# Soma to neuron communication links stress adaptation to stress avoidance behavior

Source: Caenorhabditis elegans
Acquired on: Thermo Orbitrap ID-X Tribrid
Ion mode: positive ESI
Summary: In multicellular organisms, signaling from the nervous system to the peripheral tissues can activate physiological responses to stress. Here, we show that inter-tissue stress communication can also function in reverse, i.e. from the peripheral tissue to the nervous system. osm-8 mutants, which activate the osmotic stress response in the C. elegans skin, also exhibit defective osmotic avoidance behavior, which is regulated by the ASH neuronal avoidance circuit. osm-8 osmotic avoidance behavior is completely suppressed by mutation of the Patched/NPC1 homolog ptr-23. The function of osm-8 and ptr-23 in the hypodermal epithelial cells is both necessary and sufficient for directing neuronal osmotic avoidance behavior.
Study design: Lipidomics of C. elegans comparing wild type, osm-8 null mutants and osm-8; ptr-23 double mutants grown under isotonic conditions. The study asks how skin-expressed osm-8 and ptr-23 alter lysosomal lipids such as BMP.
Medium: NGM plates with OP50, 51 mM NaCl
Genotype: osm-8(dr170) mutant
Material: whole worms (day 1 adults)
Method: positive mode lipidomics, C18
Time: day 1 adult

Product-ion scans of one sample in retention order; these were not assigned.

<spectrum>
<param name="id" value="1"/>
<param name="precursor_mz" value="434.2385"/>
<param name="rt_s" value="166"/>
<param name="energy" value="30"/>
<mass_to_charge>88.112 123.081 74.153 94.362</mass_to_charge>
<ab>100 53 50 45</ab>
</spectrum>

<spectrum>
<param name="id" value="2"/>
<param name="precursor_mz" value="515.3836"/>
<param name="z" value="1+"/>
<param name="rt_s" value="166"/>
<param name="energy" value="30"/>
<mass_to_charge>184.073 104.107 515.383 497.376 374.952</mass_to_charge>
<ab>100 58 34 15 8</ab>
</spectrum>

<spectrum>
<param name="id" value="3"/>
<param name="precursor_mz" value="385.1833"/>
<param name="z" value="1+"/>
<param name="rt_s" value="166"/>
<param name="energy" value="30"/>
<mass_to_charge>97.065 123.042 59.060 88.112 375.259</mass_to_charge>
<ab>100 97 81 81 66</ab>
</spectrum>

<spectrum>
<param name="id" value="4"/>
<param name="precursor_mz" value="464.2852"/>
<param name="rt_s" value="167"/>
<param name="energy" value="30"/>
<mass_to_charge>88.112 102.128 143.857 99.044</mass_to_charge>
<ab>100 62 56 52</ab>
</spectrum>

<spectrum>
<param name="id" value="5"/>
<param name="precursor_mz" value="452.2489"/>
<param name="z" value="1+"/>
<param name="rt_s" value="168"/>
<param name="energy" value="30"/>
<mass_to_charge>133.086 59.061 95.918 212.051 88.112 187.834</mass_to_charge>
<ab>100 70 66 63 63 62</ab>
</spectrum>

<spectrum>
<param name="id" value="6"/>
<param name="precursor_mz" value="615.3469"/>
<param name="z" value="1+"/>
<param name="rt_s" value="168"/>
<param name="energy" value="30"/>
<mass_to_charge>133.086 89.060 188.879 154.941 350.182</mass_to_charge>
<ab>100 87 32 30 30</ab>
</spectrum>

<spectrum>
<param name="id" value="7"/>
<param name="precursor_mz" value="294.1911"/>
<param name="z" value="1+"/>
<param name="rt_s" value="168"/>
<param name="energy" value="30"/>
<mass_to_charge>53.968 56.712 211.277 58.765 209.896 79.977 66.841 132.401 109.610</mass_to_charge>
<ab>100 92 91 90 89 83 83 77 77</ab>
</spectrum>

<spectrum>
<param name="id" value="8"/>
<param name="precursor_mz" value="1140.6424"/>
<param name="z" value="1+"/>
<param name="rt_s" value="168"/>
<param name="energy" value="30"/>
<mass_to_charge>216.122 1140.625 298.197 809.549</mass_to_charge>
<ab>100 41 23 22</ab>
</spectrum>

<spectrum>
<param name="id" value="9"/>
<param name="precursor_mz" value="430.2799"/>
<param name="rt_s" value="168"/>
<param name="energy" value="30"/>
<mass_to_charge>88.112 312.283 343.012</mass_to_charge>
<ab>100 39 35</ab>
</spectrum>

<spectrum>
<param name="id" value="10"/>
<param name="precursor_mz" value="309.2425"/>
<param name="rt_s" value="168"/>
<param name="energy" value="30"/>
<mass_to_charge>137.133 123.117 109.101 121.102 167.144 149.133 97.101 253.059 221.187</mass_to_charge>
<ab>100 68 51 46 41 34 33 31 30</ab>
</spectrum>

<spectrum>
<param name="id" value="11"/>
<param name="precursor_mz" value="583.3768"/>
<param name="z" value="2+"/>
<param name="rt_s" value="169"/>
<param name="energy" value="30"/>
<mass_to_charge>583.377 476.317 216.123 123.117 375.767 982.583 202.107 334.728 476.816 485.286 983.586 868.555 298.201 585.373 284.184 768.457 285.181 567.365 432.781 166.159 325.722 869.558 335.230 499.302 376.267 217.125 385.273 568.365</mass_to_charge>
<ab>100 41 39 30 24 24 18 16 16 15 14 14 11 10 9 9 9 8 7 6 6 6 6 5 5 5 5 4</ab>
</spectrum>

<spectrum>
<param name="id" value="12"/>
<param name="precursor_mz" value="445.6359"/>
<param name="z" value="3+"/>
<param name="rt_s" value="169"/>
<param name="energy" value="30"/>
<mass_to_charge>445.638 334.727 585.377 202.108 335.230 412.605 284.185 576.878</mass_to_charge>
<ab>100 75 47 39 33 27 19 18</ab>
</spectrum>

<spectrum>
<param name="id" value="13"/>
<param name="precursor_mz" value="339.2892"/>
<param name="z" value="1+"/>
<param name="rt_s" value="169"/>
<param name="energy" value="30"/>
<mass_to_charge>339.292 151.148 209.080 95.944 76.069 66.028 123.117 172.118</mass_to_charge>
<ab>100 84 76 72 69 67 64 64</ab>
</spectrum>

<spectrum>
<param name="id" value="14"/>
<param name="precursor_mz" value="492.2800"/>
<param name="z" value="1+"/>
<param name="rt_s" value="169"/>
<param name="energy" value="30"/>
<mass_to_charge>88.112 74.096 59.060 238.246</mass_to_charge>
<ab>100 80 70 64</ab>
</spectrum>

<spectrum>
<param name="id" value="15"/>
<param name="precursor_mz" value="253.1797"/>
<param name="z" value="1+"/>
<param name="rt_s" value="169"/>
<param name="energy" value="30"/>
<mass_to_charge>121.101 253.182 123.909 214.045</mass_to_charge>
<ab>100 93 91 91</ab>
</spectrum>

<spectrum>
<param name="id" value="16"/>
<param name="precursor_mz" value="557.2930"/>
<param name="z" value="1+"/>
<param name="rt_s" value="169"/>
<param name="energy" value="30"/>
<mass_to_charge>119.085 133.086</mass_to_charge>
<ab>100 5</ab>
</spectrum>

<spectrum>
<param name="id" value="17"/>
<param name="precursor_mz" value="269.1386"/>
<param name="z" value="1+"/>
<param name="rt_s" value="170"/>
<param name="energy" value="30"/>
<mass_to_charge>123.080 264.870 109.101 137.133</mass_to_charge>
<ab>100 74 70 61</ab>
</spectrum>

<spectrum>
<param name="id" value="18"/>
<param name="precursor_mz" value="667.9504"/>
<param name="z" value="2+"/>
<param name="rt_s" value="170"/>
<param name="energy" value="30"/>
<mass_to_charge>667.950 184.073 184.169 1151.736 517.359 868.556 617.904 1152.745 476.316 385.269 202.107 517.856 375.765 476.817 485.286 284.185 768.468 302.196 618.413 567.356 1033.690 568.368 376.267 1127.925 406.144 142.140 679.821 367.258</mass_to_charge>
<ab>100 23 20 20 19 12 12 10 10 9 9 8 6 6 6 4 4 4 4 3 3 3 3 3 3 3 2 2</ab>
</spectrum>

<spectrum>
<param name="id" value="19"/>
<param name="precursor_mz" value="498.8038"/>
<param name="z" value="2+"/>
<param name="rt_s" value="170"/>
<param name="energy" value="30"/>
<mass_to_charge>216.123 391.742 498.801 123.116 699.406 202.109 291.195 485.288 392.247 159.065 217.127 284.683 700.412 284.188 285.183 184.134 325.721 212.347 159.117 440.000 242.139</mass_to_charge>
<ab>100 33 33 28 22 22 16 15 14 10 10 10 9 8 8 8 7 7 6 6 6</ab>
</spectrum>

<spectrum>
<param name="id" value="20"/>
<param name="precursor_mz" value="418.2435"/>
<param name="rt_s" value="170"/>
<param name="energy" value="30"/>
<mass_to_charge>88.112 192.437 132.809 173.837 105.636 165.154 58.274 129.567</mass_to_charge>
<ab>100 51 46 45 44 43 43 36</ab>
</spectrum>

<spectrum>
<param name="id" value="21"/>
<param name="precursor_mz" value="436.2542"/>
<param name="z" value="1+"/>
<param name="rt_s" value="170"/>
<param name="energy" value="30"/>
<mass_to_charge>87.063 113.059 315.100 216.226</mass_to_charge>
<ab>100 99 92 88</ab>
</spectrum>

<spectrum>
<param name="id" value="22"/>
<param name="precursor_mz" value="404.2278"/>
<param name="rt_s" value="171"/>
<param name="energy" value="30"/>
<mass_to_charge>88.112 97.065 142.702 88.838 75.047</mass_to_charge>
<ab>100 53 32 31 30</ab>
</spectrum>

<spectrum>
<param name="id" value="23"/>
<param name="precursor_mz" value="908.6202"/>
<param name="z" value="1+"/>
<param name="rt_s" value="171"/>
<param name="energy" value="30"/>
<mass_to_charge>184.073 908.621 166.159 298.202 581.386 216.124 499.305 185.076 725.438 100.958 348.036 101.927 283.194 109.149</mass_to_charge>
<ab>100 99 15 14 9 8 6 6 6 5 5 5 4 4</ab>
</spectrum>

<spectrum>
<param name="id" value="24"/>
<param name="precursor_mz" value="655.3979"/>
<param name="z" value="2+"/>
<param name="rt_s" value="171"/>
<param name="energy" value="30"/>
<mass_to_charge>655.396 184.073 476.319 463.770 1282.900 142.187</mass_to_charge>
<ab>100 47 43 36 32 32</ab>
</spectrum>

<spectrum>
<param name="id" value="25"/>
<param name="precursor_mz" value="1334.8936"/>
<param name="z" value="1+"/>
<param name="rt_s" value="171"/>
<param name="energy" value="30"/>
<mass_to_charge>1334.893 184.170 385.270 951.634 668.445 467.343 166.160 1033.704 202.109 228.903</mass_to_charge>
<ab>100 19 16 12 10 9 9 8 7 6</ab>
</spectrum>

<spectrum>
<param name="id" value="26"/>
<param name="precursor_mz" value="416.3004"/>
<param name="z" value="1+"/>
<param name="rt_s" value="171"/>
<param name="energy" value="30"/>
<mass_to_charge>88.112 119.086 179.897 96.035 99.909</mass_to_charge>
<ab>100 97 53 50 49</ab>
</spectrum>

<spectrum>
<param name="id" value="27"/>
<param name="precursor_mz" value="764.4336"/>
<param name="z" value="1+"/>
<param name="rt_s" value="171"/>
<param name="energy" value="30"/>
<mass_to_charge>184.073 674.405 184.052</mass_to_charge>
<ab>100 9 4</ab>
</spectrum>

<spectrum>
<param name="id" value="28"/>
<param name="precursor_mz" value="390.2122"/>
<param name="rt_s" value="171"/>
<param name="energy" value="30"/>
<mass_to_charge>149.024 123.082 169.086 350.191 123.117 68.911</mass_to_charge>
<ab>100 85 83 68 64 62</ab>
</spectrum>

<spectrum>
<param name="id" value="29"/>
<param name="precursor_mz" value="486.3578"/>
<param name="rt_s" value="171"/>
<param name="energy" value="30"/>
<mass_to_charge>88.112 195.138 59.060 169.943 199.169 74.097 389.380</mass_to_charge>
<ab>100 89 53 49 40 39 38</ab>
</spectrum>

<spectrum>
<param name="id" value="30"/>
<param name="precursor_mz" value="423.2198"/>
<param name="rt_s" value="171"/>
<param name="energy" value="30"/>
<mass_to_charge>95.086 250.162 291.332</mass_to_charge>
<ab>100 96 87</ab>
</spectrum>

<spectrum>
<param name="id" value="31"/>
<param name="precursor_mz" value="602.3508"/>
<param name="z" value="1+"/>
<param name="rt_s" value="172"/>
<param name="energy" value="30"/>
<mass_to_charge>119.085 271.136 133.064</mass_to_charge>
<ab>100 9 7</ab>
</spectrum>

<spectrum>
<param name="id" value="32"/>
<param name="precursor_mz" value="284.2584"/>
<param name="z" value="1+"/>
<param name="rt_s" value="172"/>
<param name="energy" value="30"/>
<mass_to_charge>185.414 55.741 214.477 56.861</mass_to_charge>
<ab>100 92 89 78</ab>
</spectrum>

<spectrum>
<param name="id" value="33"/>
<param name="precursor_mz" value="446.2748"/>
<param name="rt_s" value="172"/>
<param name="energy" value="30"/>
<mass_to_charge>102.091 88.112 123.117 334.728 202.108 99.045 164.128</mass_to_charge>
<ab>100 77 70 68 63 37 27</ab>
</spectrum>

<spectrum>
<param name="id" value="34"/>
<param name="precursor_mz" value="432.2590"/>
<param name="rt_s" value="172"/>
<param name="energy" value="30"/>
<mass_to_charge>88.112 119.086 93.023 97.065 280.915</mass_to_charge>
<ab>100 56 36 36 35</ab>
</spectrum>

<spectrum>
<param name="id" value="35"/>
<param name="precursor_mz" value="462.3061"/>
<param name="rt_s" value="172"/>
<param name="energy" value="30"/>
<mass_to_charge>88.112 97.961 102.128 101.060 99.044 109.064 148.017 168.080</mass_to_charge>
<ab>100 60 59 54 52 51 50 43</ab>
</spectrum>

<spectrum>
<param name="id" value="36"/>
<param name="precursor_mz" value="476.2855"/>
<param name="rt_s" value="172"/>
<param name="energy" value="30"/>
<mass_to_charge>88.112 59.060 97.065 181.892</mass_to_charge>
<ab>100 86 76 66</ab>
</spectrum>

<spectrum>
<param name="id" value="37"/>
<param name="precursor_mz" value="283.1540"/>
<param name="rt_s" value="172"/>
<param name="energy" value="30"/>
<mass_to_charge>283.150 235.250 70.905 252.130 183.194</mass_to_charge>
<ab>100 92 80 78 77</ab>
</spectrum>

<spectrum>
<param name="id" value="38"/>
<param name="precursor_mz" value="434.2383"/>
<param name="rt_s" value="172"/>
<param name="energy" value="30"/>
<mass_to_charge>88.112 99.044 74.096 310.182 373.390 355.362</mass_to_charge>
<ab>100 96 88 80 80 77</ab>
</spectrum>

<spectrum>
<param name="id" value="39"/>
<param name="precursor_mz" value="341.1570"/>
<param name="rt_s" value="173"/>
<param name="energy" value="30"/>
<mass_to_charge>222.819 97.064 189.002 104.892</mass_to_charge>
<ab>100 98 91 87</ab>
</spectrum>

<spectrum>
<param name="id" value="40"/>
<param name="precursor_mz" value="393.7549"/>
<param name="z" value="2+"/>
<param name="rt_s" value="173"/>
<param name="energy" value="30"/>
<mass_to_charge>120.057 585.377 102.091 393.756 123.117 195.123 586.377 122.054 284.187 88.112 375.768 202.106 659.605</mass_to_charge>
<ab>100 47 34 28 26 24 19 19 17 15 15 11 11</ab>
</spectrum>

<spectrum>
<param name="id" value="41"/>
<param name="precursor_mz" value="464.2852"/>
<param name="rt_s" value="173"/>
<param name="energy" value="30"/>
<mass_to_charge>172.849</mass_to_charge>
<ab>100</ab>
</spectrum>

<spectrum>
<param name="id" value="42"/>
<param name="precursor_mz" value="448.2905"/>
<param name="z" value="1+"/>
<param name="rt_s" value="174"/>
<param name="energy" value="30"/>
<mass_to_charge>88.112 193.855 57.034 196.055</mass_to_charge>
<ab>100 20 18 17</ab>
</spectrum>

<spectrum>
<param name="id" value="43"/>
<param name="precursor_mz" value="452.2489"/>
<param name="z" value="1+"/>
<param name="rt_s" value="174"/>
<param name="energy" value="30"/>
<mass_to_charge>88.112 97.065 225.096 265.784</mass_to_charge>
<ab>100 96 82 77</ab>
</spectrum>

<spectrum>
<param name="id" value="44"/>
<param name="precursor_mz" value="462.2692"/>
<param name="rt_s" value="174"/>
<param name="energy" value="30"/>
<mass_to_charge>88.112 99.044 69.070 97.065 58.087</mass_to_charge>
<ab>100 70 69 64 50</ab>
</spectrum>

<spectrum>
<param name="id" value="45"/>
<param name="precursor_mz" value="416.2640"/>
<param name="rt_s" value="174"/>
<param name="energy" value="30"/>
<mass_to_charge>88.111 119.085 120.088 334.143 134.054 214.255</mass_to_charge>
<ab>100 67 61 50 49 47</ab>
</spectrum>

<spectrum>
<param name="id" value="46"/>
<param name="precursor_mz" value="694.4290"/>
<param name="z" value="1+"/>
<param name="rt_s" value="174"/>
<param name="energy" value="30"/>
<mass_to_charge>184.073</mass_to_charge>
<ab>100</ab>
</spectrum>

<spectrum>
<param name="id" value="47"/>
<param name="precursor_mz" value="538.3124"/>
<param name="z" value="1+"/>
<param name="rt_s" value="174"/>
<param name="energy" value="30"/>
<mass_to_charge>119.086 339.290 88.112 489.743 308.686</mass_to_charge>
<ab>100 92 27 27 26</ab>
</spectrum>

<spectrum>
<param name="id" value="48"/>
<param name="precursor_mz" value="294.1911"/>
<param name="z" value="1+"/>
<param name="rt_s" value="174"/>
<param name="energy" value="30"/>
<mass_to_charge>168.228 58.327 103.747 85.442 58.788 137.109 87.829 76.131</mass_to_charge>
<ab>100 100 89 88 86 76 73 72</ab>
</spectrum>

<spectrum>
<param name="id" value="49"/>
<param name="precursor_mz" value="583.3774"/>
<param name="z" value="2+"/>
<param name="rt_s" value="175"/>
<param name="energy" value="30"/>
<mass_to_charge>583.378 216.123 476.318 432.783 184.169 123.117 868.559 533.332 202.107 334.729 325.723 375.767 869.554 485.285 433.284 585.375 476.816 567.365 284.186 166.159 285.183 768.466 298.200 533.837 159.065 699.406 391.744 385.271</mass_to_charge>
<ab>100 78 27 24 23 23 20 16 15 15 11 11 11 10 10 9 9 9 8 8 8 7 7 6 6 6 5 5</ab>
</spectrum>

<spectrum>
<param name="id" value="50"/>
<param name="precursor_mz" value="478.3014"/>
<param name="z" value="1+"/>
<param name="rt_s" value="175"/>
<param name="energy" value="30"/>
<mass_to_charge>99.044 337.273 173.914 234.155 89.041 173.880</mass_to_charge>
<ab>100 99 97 96 87 83</ab>
</spectrum>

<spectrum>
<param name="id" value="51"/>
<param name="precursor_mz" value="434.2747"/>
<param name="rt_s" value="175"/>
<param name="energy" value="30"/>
<mass_to_charge>88.112 123.080 115.076 238.745 184.072 395.739 88.077</mass_to_charge>
<ab>100 89 82 78 75 75 74</ab>
</spectrum>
